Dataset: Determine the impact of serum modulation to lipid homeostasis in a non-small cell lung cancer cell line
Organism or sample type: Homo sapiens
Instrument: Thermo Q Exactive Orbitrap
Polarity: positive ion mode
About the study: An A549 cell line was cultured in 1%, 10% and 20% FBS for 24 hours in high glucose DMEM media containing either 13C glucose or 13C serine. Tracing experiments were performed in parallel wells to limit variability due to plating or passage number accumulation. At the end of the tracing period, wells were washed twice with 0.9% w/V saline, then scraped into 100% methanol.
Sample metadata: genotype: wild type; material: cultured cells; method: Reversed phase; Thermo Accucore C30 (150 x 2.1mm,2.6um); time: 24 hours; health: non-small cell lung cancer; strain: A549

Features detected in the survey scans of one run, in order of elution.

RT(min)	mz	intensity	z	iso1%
22.18	866.723	2.2e5	1	60
22.18	849.736	1.5e5	1	55
22.18	843.714	1.5e5	1	74
22.19	877.759	2.3e5	1	61
22.21	892.739	2.1e5	1	79
22.21	633.629	1.4e5	-	-
22.23	1359.875	2.0e5	2	145
22.24	895.749	8.9e5	1	62
22.24	998.798	3.9e5	-	-
22.24	844.739	1.8e5	1	48
22.24	901.768	1.7e5	1	59
22.24	900.703	1.2e5	-	-
22.29	942.753	1.2e5	1	65
22.31	921.764	5.5e5	1	61
22.34	1397.885	1.9e5	2	111
22.34	1023.810	1.7e5	1	64
22.36	1396.885	1.1e5	2	145
22.40	582.563	1.6e5	-	-
22.42	985.795	1.6e5	1	67
22.44	753.706	1.2e5	1	53
22.44	959.779	1.1e5	1	66
22.45	845.733	1.9e5	1	50
22.46	565.538	2.0e5	-	-
22.46	1049.825	1.1e5	-	-
22.46	745.707	3.6e5	1	44
22.47	1002.750	4.5e5	1	65
22.47	883.749	2.9e5	1	49
22.47	1018.724	1.8e5	1	61
22.47	999.742	1.2e5	1	94
22.49	968.769	7.7e5	1	65
22.49	976.798	5.4e5	-	-
22.49	1005.823	1.2e5	1	64
22.49	287.200	1.1e5	-	-
22.50	977.800	1.0e6	1	58
22.50	981.813	6.2e5	1	42
22.50	909.765	3.2e5	1	62
22.50	976.735	3.2e5	1	60
22.50	980.753	1.2e5	1	52
22.50	769.701	1.1e5	1	65
22.51	918.754	1.7e5	-	-
22.52	948.783	4.8e5	-	-
22.52	795.717	2.2e5	1	50
22.52	766.691	1.2e5	1	47
22.52	992.708	1.1e5	-	-
22.53	951.793	2.0e5	-	-
22.53	801.737	1.3e5	-	-
22.54	740.676	8.6e5	1	48
22.54	612.592	7.4e5	1	38
22.54	311.294	1.8e5	-	-
22.54	745.630	1.3e5	1	51
22.55	617.547	1.6e5	1	46
22.59	935.780	1.3e5	1	71
22.60	821.733	2.4e5	1	50
22.66	235.119	1.3e5	-	-
22.69	901.743	1.4e5	1	87
22.70	953.799	3.4e5	-	-
22.70	908.768	1.3e5	-	-
22.71	1004.765	4.2e5	1	69
22.71	955.805	2.8e5	-	-
22.71	952.735	1.5e5	1	80
22.71	1020.739	1.3e5	-	-
22.72	903.750	2.3e5	1	77
22.72	1001.757	1.3e5	1	69
22.72	958.817	1.2e5	1	81
22.72	982.764	1.1e5	-	-
22.73	996.800	1.1e6	1	80
22.73	944.769	6.4e5	1	58
22.73	900.740	2.5e5	-	-
22.73	961.795	1.7e5	1	74
22.73	874.931	1.4e5	-	-
22.73	818.723	1.4e5	-	-
22.74	977.808	1.0e6	1	66
22.74	978.750	4.3e5	1	74
22.74	885.764	3.0e5	-	-
22.74	589.602	1.6e5	-	-
22.74	322.174	1.4e5	-	-
22.74	399.250	1.3e5	-	-
22.74	1021.742	1.3e5	1	63
22.74	994.724	1.3e5	-	-
22.74	511.490	1.1e5	-	-
22.75	981.821	9.4e5	1	61
22.75	905.758	2.0e5	1	75
22.75	975.742	1.5e5	-	-
22.76	784.732	7.3e5	-	-
22.76	813.769	6.0e5	1	54
22.76	806.667	5.9e5	1	56
22.76	500.471	3.0e5	1	44
22.76	1280.350	1.1e5	-	-
22.77	540.503	9.4e5	1	41
22.77	905.729	1.4e5	-	-
22.77	248.059	1.3e5	-	-
22.77	889.778	1.2e5	-	-
22.77	910.746	3.0e5	1	42
22.77	934.816	2.8e5	-	-
22.77	925.725	2.7e5	1	72
22.77	886.767	1.9e5	-	-
22.77	934.755	1.1e5	-	-
22.78	932.809	4.6e5	-	-
22.78	874.726	1.5e5	-	-
22.78	888.772	1.1e5	-	-
22.79	928.734	8.6e5	1	57
22.79	891.754	3.6e5	-	-
22.79	944.708	2.8e5	1	66
22.79	918.692	2.4e5	1	56
22.79	906.733	2.3e5	1	74
22.79	914.821	1.4e5	-	-
22.79	470.259	1.2e5	-	-
22.79	809.731	1.2e5	-	-
22.80	863.691	6.5e5	1	62
22.80	902.720	6.4e5	1	69
22.80	868.738	5.5e5	1	60
22.80	893.761	4.6e5	-	-
22.80	911.811	4.0e5	1	61
22.80	892.758	3.9e5	-	-
22.80	890.751	3.5e5	-	-
22.80	889.747	3.0e5	-	-
22.80	886.737	2.0e5	-	-
22.80	915.824	1.4e5	-	-
22.81	881.780	9.4e5	1	56
22.81	874.760	6.5e5	-	-
22.81	885.795	5.1e5	1	55
22.81	888.744	2.7e5	-	-
22.81	754.691	2.5e5	1	55
22.81	899.709	2.3e5	1	63
22.81	889.808	2.1e5	1	49
22.81	887.741	2.0e5	-	-
22.81	806.722	1.3e5	-	-
22.81	882.753	1.2e5	-	-
22.82	875.762	9.5e5	1	70
22.82	885.672	7.4e5	1	62
22.82	908.743	3.1e5	1	73
22.82	876.704	2.0e5	-	-
22.82	888.804	1.6e5	-	-
22.82	912.753	1.5e5	-	-
22.82	835.749	1.5e5	-	-
22.83	780.706	1.1e5	-	-
22.84	987.810	1.8e5	1	63
22.84	541.290	1.4e5	-	-
22.85	1022.815	5.3e5	1	72
22.85	849.754	1.9e5	-	-
22.86	1030.781	1.4e5	1	60
22.86	604.347	1.1e5	-	-
22.87	1009.843	4.3e5	1	55
22.87	951.741	1.1e5	-	-
22.88	946.785	1.0e6	-	-
22.88	1005.831	5.6e5	1	63
22.88	1005.770	1.4e5	-	-
22.89	954.750	4.0e5	1	58
22.89	822.755	1.3e5	-	-
22.89	970.723	1.2e5	1	63
22.90	952.743	1.1e5	-	-
22.92	796.738	5.5e5	1	51
22.92	799.749	1.4e5	1	67
22.98	980.766	2.6e5	-	-
22.98	770.723	1.8e5	-	-
23.01	972.801	7.9e5	-	-
23.01	981.769	1.7e5	-	-
23.02	275.257	1.1e5	-	-
23.03	878.719	1.8e5	-	-
23.03	844.737	1.7e5	1	60
23.04	903.793	1.1e6	-	-
23.04	905.737	2.6e5	1	76
23.04	946.725	1.2e5	-	-
23.04	870.754	6.5e5	1	62
23.04	909.813	6.2e5	1	59
23.05	879.784	7.0e5	1	65
23.05	901.724	1.5e5	-	-
23.05	927.740	1.5e5	-	-
23.05	310.143	1.4e5	-	-
23.06	904.796	7.8e5	-	-
23.06	877.778	6.2e5	1	72
23.06	883.797	4.7e5	1	52
23.06	904.734	4.1e5	-	-
23.06	920.709	1.2e5	1	82
23.07	887.811	2.1e5	1	64
23.07	943.752	1.1e5	-	-
23.07	941.808	1.1e5	-	-
23.08	762.603	3.6e5	1	39
23.09	934.785	4.4e5	1	66
23.10	942.750	1.7e5	-	-
23.11	908.770	5.0e5	1	63
23.11	917.800	3.1e5	1	67
23.11	916.797	1.8e5	-	-
23.12	830.772	6.0e5	-	-
23.12	832.778	5.2e5	-	-
23.12	834.785	3.1e5	-	-
23.12	1006.781	2.9e5	1	70
23.12	828.704	2.6e5	1	62
23.12	1011.859	2.5e5	-	-
23.12	837.795	2.5e5	-	-
23.12	815.793	2.0e5	-	-
23.12	891.784	1.4e5	-	-
23.12	578.511	1.3e5	-	-
23.12	808.709	1.1e5	-	-
23.13	998.816	9.1e5	1	80
23.13	827.762	9.1e5	1	64
23.13	805.759	8.1e5	1	48
23.13	803.753	7.3e5	1	63
23.13	801.746	5.9e5	1	71
23.13	809.773	5.0e5	-	-
23.13	1007.845	3.9e5	1	57
23.13	916.735	1.8e5	-	-
23.13	921.814	1.6e5	-	-
23.13	861.764	1.3e5	-	-
23.13	802.687	1.3e5	1	72
23.13	893.791	1.2e5	-	-
23.13	369.351	1.2e5	-	-
23.14	797.733	9.3e5	1	59
23.14	882.754	1.1e5	1	64
23.14	1022.755	1.1e5	-	-
23.15	985.843	3.8e5	-	-
23.15	885.765	3.0e5	1	54
23.15	795.726	3.0e5	-	-
23.15	771.717	1.6e5	-	-
23.15	1012.862	1.5e5	1	100
23.15	834.723	1.4e5	-	-
23.15	841.809	1.3e5	-	-
23.15	817.799	1.3e5	-	-
23.15	825.694	1.3e5	-	-
23.15	836.731	1.2e5	-	-
23.15	789.777	1.1e5	-	-
23.15	776.733	1.1e5	-	-
23.16	829.769	1.0e6	-	-
23.16	820.738	9.5e5	1	56
23.16	981.830	6.1e5	1	60
23.16	811.779	3.5e5	1	58
23.16	779.744	2.4e5	1	50
23.16	810.776	2.3e5	-	-
23.16	783.756	1.9e5	1	45
23.16	838.799	1.3e5	-	-
23.16	832.717	1.3e5	-	-
23.17	831.775	8.8e5	-	-
23.17	851.771	7.2e5	-	-
23.17	833.782	6.2e5	-	-
23.17	963.811	2.2e5	-	-
23.17	777.737	1.8e5	1	58
23.17	775.731	1.3e5	-	-
23.17	996.800	1.2e5	-	-
23.18	768.707	1.1e6	1	53
23.18	929.808	9.8e5	1	60
23.18	986.847	2.2e5	1	100
23.18	773.662	1.4e5	1	57
23.18	787.771	1.2e5	-	-
23.19	933.821	9.2e5	1	53
23.19	847.756	4.6e5	1	53
23.19	854.719	2.7e5	1	56
23.19	1055.796	2.1e5	2	144
23.19	839.801	1.9e5	1	54
23.20	794.722	5.2e5	-	-
23.20	853.777	5.1e5	-	-
23.20	835.788	4.1e5	1	53
23.20	856.787	3.7e5	-	-
23.20	937.835	3.5e5	1	53
23.20	932.756	2.3e5	1	58
23.20	860.801	2.0e5	-	-
23.20	964.814	1.5e5	-	-
23.20	915.833	1.5e5	-	-
23.20	271.205	1.2e5	-	-
23.21	857.791	4.8e5	-	-
23.21	911.819	3.6e5	1	56
23.21	861.803	2.1e5	-	-
23.23	846.754	7.7e5	-	-
23.23	855.784	5.6e5	-	-
23.23	852.774	3.8e5	-	-
23.23	854.780	3.5e5	-	-
23.23	851.709	1.1e5	-	-
23.23	914.829	1.1e5	-	-
23.24	863.810	1.1e5	-	-
23.25	859.797	3.5e5	-	-
23.25	858.794	2.6e5	-	-
23.26	887.813	1.1e5	-	-
23.27	1024.830	2.7e5	-	-
23.28	1027.842	7.7e5	1	66
23.30	757.729	1.2e5	-	-
23.33	1010.856	1.2e5	-	-
23.35	989.827	2.7e5	1	67
23.35	936.801	2.2e5	-	-
23.36	1092.305	2.0e5	-	-
23.36	1050.846	1.4e5	1	74
23.37	921.822	1.9e5	-	-
23.38	1055.863	4.0e5	1	64
23.38	887.780	3.9e5	-	-
23.38	1053.856	3.0e5	1	91
23.38	910.785	3.0e5	-	-
23.38	912.790	1.6e5	-	-
23.38	884.770	1.4e5	-	-
23.38	980.767	1.2e5	1	78
23.38	881.739	1.1e5	-	-
23.39	913.795	9.1e5	1	63
23.39	1092.804	2.5e5	2	86
23.39	1035.866	1.4e5	1	72
23.39	977.756	1.3e5	1	81
23.39	966.860	1.1e5	-	-
23.39	962.784	1.1e5	-	-
23.40	975.812	1.1e6	1	58
23.40	972.739	6.1e5	1	67
23.40	969.729	2.2e5	1	71
23.40	1091.804	1.6e5	-	-
23.40	1008.794	1.5e5	1	68
23.40	918.812	1.3e5	-	-
23.40	920.818	1.2e5	-	-
23.41	961.843	9.4e5	1	62
23.41	1000.830	4.8e5	-	-
23.41	888.783	2.4e5	1	73
23.41	606.544	1.3e5	-	-
23.41	893.799	1.1e5	-	-
23.42	974.814	7.6e5	-	-
23.42	953.755	7.0e5	1	65
23.42	985.851	4.5e5	1	55
23.42	846.793	1.9e5	-	-
23.42	982.781	1.9e5	1	75
23.42	344.224	1.4e5	-	-
23.42	510.478	1.2e5	-	-
23.43	980.836	9.6e5	-	-
23.43	927.741	7.9e5	1	74
23.43	864.782	5.2e5	-	-
23.43	982.842	3.8e5	-	-
23.43	841.776	2.7e5	1	80
23.43	950.739	2.2e5	-	-
23.43	943.792	1.4e5	-	-
23.43	588.352	1.3e5	-	-
23.43	705.581	1.2e5	-	-
23.43	1350.370	1.2e5	-	-
23.43	1036.261	1.2e5	-	-
23.43	848.514	1.1e5	-	-
23.43	600.467	1.1e5	-	-
23.44	700.625	1.0e6	1	51
23.44	936.770	7.2e5	1	62
23.44	946.723	7.1e5	1	59
23.44	934.763	6.0e5	1	88
23.44	984.848	2.9e5	-	-
23.44	943.713	2.4e5	1	90
23.44	1280.350	1.4e5	-	-
23.44	972.248	1.3e5	-	-
23.44	778.229	1.2e5	-	-
23.44	842.718	1.2e5	-	-
23.45	941.848	6.8e5	1	55
23.45	940.783	4.7e5	1	61
23.45	843.783	3.6e5	1	68
23.45	945.861	2.6e5	1	61
23.45	703.213	2.3e5	-	-
23.45	861.773	2.0e5	-	-
23.45	652.527	1.6e5	-	-
23.45	869.799	1.5e5	-	-
23.45	836.237	1.4e5	-	-
23.45	698.358	1.3e5	-	-
23.45	358.367	1.2e5	-	-
23.45	895.808	1.1e5	-	-
23.46	837.763	1.1e6	1	53
23.46	863.779	9.3e5	-	-
23.46	872.769	6.9e5	-	-
23.46	834.753	5.2e5	1	52
23.46	551.270	5.2e5	1	27
23.46	776.231	2.4e5	-	-
23.46	819.772	2.3e5	-	-
23.46	580.527	2.3e5	1	57
23.46	847.796	2.2e5	1	39
23.46	738.602	2.1e5	-	-
23.46	818.770	1.9e5	-	-
23.46	683.599	1.8e5	-	-
23.46	888.443	1.3e5	-	-
23.46	791.591	1.2e5	-	-
23.46	590.228	1.2e5	-	-
23.46	694.326	1.1e5	-	-
23.47	912.762	3.2e5	1	56
23.47	445.120	3.0e5	-	-
23.47	623.310	2.7e5	-	-
23.47	823.788	1.6e5	-	-
23.47	850.250	1.6e5	1	70
23.47	821.780	1.5e5	-	-
23.47	871.806	1.3e5	-	-
23.47	496.275	1.1e5	-	-
23.48	917.840	1.0e6	1	54
23.48	628.194	6.1e5	-	-
23.48	808.738	3.7e5	1	49
23.48	865.786	2.7e5	1	49
23.48	968.835	2.4e5	-	-
23.48	817.766	2.0e5	-	-
23.48	954.789	1.8e5	1	67
23.48	617.633	1.3e5	-	-
23.48	443.340	1.3e5	-	-
23.49	540.503	1.1e6	1	35
23.49	812.764	9.8e5	-	-
23.49	524.270	9.0e5	-	-
23.49	879.792	6.4e5	1	59
23.49	834.698	5.9e5	1	53
23.49	841.800	5.7e5	1	57
23.49	904.735	5.5e5	1	59
23.49	556.534	3.2e5	1	46
23.49	921.853	2.8e5	-	-
23.49	501.382	1.7e5	-	-
23.49	1132.313	1.4e5	-	-
23.49	1314.313	1.3e5	-	-
23.49	860.799	1.3e5	-	-
23.49	924.269	1.2e5	-	-
23.49	645.272	1.2e5	-	-
23.49	484.347	1.1e5	-	-
23.49	497.258	1.1e5	-	-
23.49	908.235	1.1e5	-	-
23.50	782.722	7.4e5	1	53
